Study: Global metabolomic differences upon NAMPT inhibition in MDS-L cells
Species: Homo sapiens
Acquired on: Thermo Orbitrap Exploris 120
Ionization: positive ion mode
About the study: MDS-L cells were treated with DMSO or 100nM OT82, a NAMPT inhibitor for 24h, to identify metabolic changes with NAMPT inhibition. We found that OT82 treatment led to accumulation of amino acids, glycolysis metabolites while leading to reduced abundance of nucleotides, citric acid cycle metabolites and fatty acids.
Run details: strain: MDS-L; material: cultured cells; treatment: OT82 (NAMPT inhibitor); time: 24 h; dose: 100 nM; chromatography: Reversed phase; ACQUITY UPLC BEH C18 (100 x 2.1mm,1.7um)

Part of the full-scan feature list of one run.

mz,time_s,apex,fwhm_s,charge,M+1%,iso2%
98.071,171,7.0e4,1,-,-,-
107.061,171,6.6e4,2,-,-,-
95.061,171,6.0e4,2,-,-,-
96.068,171,6.0e4,1,-,-,-
138.103,171,4.2e4,2,-,-,-
371.101,171,4.1e4,2,-,-,-
140.118,171,3.9e4,2,-,-,-
114.074,171,3.3e4,1,-,-,-
160.074,171,3.2e4,1,-,-,-
575.106,171,5.9e4,2,1,36,32
179.093,171,5.2e4,1,-,-,-
429.261,171,4.9e4,2,1,28,-
390.401,171,4.4e4,6,-,-,-
450.379,171,4.1e4,2,1,32,-
161.082,171,3.6e4,2,-,-,-
99.055,173,3.6e5,1,-,-,-
122.071,173,5.9e4,7,-,-,-
101.035,173,3.6e4,4,-,-,-
110.522,173,5.6e4,4,-,-,-
113.108,174,7.0e4,2,-,-,-
114.103,174,3.2e4,4,-,-,-
425.378,174,5.4e4,5,1,34,-
465.371,175,3.0e5,4,1,31,-
488.447,175,2.0e5,5,1,35,-
87.092,175,1.7e5,7,-,-,-
126.103,175,1.3e5,8,-,-,-
460.415,175,1.2e5,5,1,36,-
112.087,175,7.1e4,7,-,-,-
97.076,175,5.7e4,2,-,-,-
99.092,175,4.0e4,6,-,-,-
169.145,175,3.9e4,3,-,-,-
138.103,175,3.7e4,6,-,-,-
83.061,175,2.7e5,1,-,-,-
111.092,175,9.6e4,3,-,-,-
153.113,175,7.9e4,6,-,-,-
95.061,175,4.9e4,1,-,-,-
110.522,176,5.2e4,4,-,-,-
628.500,176,6.7e4,4,1,34,-
672.526,177,4.2e4,4,-,-,-
97.076,177,6.7e4,2,-,-,-
98.071,177,6.1e4,6,-,-,-
107.061,177,4.1e4,2,-,-,-
584.474,177,1.1e5,4,1,37,-
589.429,177,6.5e4,4,1,29,-
99.055,178,4.3e5,2,-,-,-
83.061,178,3.6e5,2,-,-,-
123.079,178,1.5e5,7,-,-,-
140.082,178,1.5e5,7,-,-,-
111.092,178,9.8e4,3,-,-,-
179.093,178,7.1e4,1,-,-,-
155.129,178,5.0e4,6,-,-,-
176.106,178,4.7e4,6,-,-,-
101.035,178,3.9e4,1,-,-,-
149.082,178,3.6e4,2,-,-,-
70.065,178,3.1e4,2,-,-,-
152.118,178,3.1e4,2,-,-,-
540.447,178,1.7e5,4,1,33,6
545.403,178,9.3e4,4,1,35,-
682.400,178,4.4e4,2,1,39,-
659.324,178,4.1e4,2,1,39,-
633.455,178,3.7e4,4,-,-,-
496.421,179,2.0e5,4,1,30,5
501.376,179,1.7e5,4,1,33,5
457.350,179,3.3e5,4,1,27,-
256.263,179,3.0e4,3,-,-,-
408.368,180,1.9e5,4,1,26,-
452.395,180,1.6e5,4,1,20,-
436.400,180,7.9e4,4,1,24,-
391.342,180,4.0e4,4,-,-,-
413.324,180,3.2e5,4,1,25,-
369.298,181,3.9e5,5,1,19,-
392.374,181,1.2e5,4,1,28,-
364.342,181,9.6e4,5,1,23,-
85.076,181,3.7e5,10,-,-,-
128.118,181,1.5e5,7,-,-,-
87.092,181,1.4e5,3,-,-,-
325.271,181,1.0e5,3,1,24,-
126.103,181,9.6e4,8,-,-,-
111.092,181,8.1e4,2,-,-,-
110.071,181,5.3e4,5,-,-,-
112.087,181,5.2e4,2,-,-,-
99.092,181,3.4e4,9,-,-,-
99.055,181,2.7e5,1,-,-,-
83.061,181,1.8e5,1,-,-,-
113.107,181,6.1e4,1,-,-,-
110.522,182,5.5e4,5,-,-,-
659.288,184,8.8e4,2,1,40,-
700.314,184,7.1e4,2,1,41,-
682.364,184,4.0e4,2,1,37,-
110.522,184,5.6e4,7,-,-,-
169.145,184,2.9e4,1,-,-,-
111.092,184,5.8e4,2,-,-,-
83.060,186,1.9e5,2,-,-,-
250.178,186,4.3e4,48,-,-,-
408.309,186,2.6e5,2,1,21,-
99.055,186,2.1e5,2,-,-,-
111.092,186,6.3e4,1,-,-,-
97.076,186,4.8e4,2,-,-,-
431.384,186,6.8e4,2,1,31,-
226.180,186,6.3e4,2,1,17,-
376.319,186,5.9e4,2,1,26,-
435.356,186,3.5e4,3,1,28,-
832.584,187,3.1e4,3,1,50,-
810.601,188,3.9e4,8,-,-,-
99.055,189,2.1e5,1,-,-,-
83.061,189,1.6e5,1,-,-,-
408.309,190,1.3e5,2,1,25,-
228.196,190,6.0e4,2,-,-,-
244.191,190,3.0e4,3,-,-,-
431.385,190,3.4e4,2,-,-,-
99.055,190,2.5e5,1,-,-,-
110.522,190,4.6e4,1,-,-,-
99.055,191,3.1e5,1,-,-,-
123.079,191,1.3e5,2,-,-,-
140.082,191,1.0e5,4,-,-,-
110.071,191,7.4e4,2,-,-,-
85.076,191,4.1e5,2,-,-,-
83.061,191,2.2e5,1,-,-,-
110.522,191,4.9e4,9,-,-,-
153.113,191,4.5e4,1,-,-,-
111.020,192,1.3e5,16,-,-,-
149.082,194,5.0e4,1,-,-,-
103.956,195,6.9e4,5,-,-,-
140.118,196,4.3e4,5,-,-,-
83.061,196,4.2e5,1,-,-,-
87.092,196,3.0e5,2,-,-,-
128.118,196,3.0e5,5,-,-,-
123.079,196,1.9e5,3,-,-,-
126.103,196,1.8e5,5,-,-,-
140.082,196,1.7e5,4,-,-,-
111.092,196,1.4e5,1,-,-,-
97.076,196,1.4e5,1,-,-,-
163.098,196,1.4e5,2,-,-,-
112.087,196,1.1e5,4,-,-,-
110.071,196,9.7e4,3,-,-,-
153.113,196,9.6e4,1,-,-,-
113.107,196,9.6e4,1,-,-,-
98.071,196,8.1e4,5,-,-,-
122.071,196,7.8e4,2,-,-,-
136.087,196,6.4e4,4,-,-,-
95.061,196,6.1e4,1,-,-,-
96.068,196,6.1e4,3,-,-,-
155.129,196,6.0e4,1,-,-,-
138.103,196,5.9e4,4,-,-,-
169.145,196,4.8e4,1,-,-,-
101.035,196,4.6e4,5,-,-,-
101.108,196,4.1e4,2,-,-,-
151.098,196,3.9e4,3,-,-,-
114.103,196,3.9e4,4,-,-,-
152.118,196,3.5e4,3,-,-,-
70.065,196,3.5e4,4,-,-,-
160.074,196,3.4e4,5,-,-,-
148.087,196,3.3e4,1,-,-,-
135.079,196,3.3e4,2,-,-,-
120.056,196,3.1e4,2,-,-,-
154.134,196,3.0e4,1,-,-,-
628.195,197,9.2e4,2,1,51,33
656.227,197,8.6e4,2,1,55,43
633.151,197,2.9e5,2,1,47,30
107.061,197,8.9e4,2,-,-,-
149.082,197,5.2e4,1,-,-,-
179.093,197,5.2e4,5,-,-,-
649.125,197,4.8e4,2,1,61,42
161.082,197,4.7e4,2,-,-,-
176.106,197,4.6e4,5,-,-,-
167.093,197,4.1e4,4,-,-,-
202.109,197,3.1e4,2,-,-,-
167.129,198,5.9e4,5,-,-,-
181.145,198,3.1e4,6,-,-,-
99.055,200,4.3e5,4,-,-,-
83.061,200,3.5e5,1,-,-,-
87.092,200,2.1e5,2,-,-,-
107.061,200,7.1e4,2,-,-,-
148.087,200,3.4e4,3,-,-,-
110.522,202,3.8e4,3,-,-,-
675.424,204,3.1e4,5,1,51,-
698.500,205,4.9e4,5,1,50,-
110.522,205,3.7e4,3,-,-,-
111.092,205,1.1e5,2,-,-,-
179.093,207,6.2e4,6,-,-,-
176.106,207,4.5e4,5,-,-,-
160.074,207,3.3e4,6,-,-,-
99.055,207,4.6e5,4,-,-,-
123.079,207,1.9e5,2,-,-,-
163.098,207,1.4e5,5,-,-,-
107.061,207,6.1e4,3,-,-,-
96.068,208,7.2e4,5,-,-,-
659.267,208,7.0e4,3,1,41,-
122.071,208,6.1e4,3,-,-,-
711.281,208,3.5e4,3,1,44,-
638.338,208,3.4e5,2,1,37,8
621.311,208,1.6e5,3,1,36,10
684.319,208,1.3e5,3,1,40,10
694.400,208,4.5e4,3,1,45,-
112.087,208,8.1e4,3,-,-,-
136.087,208,5.0e4,2,-,-,-
161.082,208,4.3e4,5,-,-,-
175.098,208,3.3e4,2,-,-,-
150.103,208,3.1e4,2,-,-,-
97.076,209,9.2e4,6,-,-,-
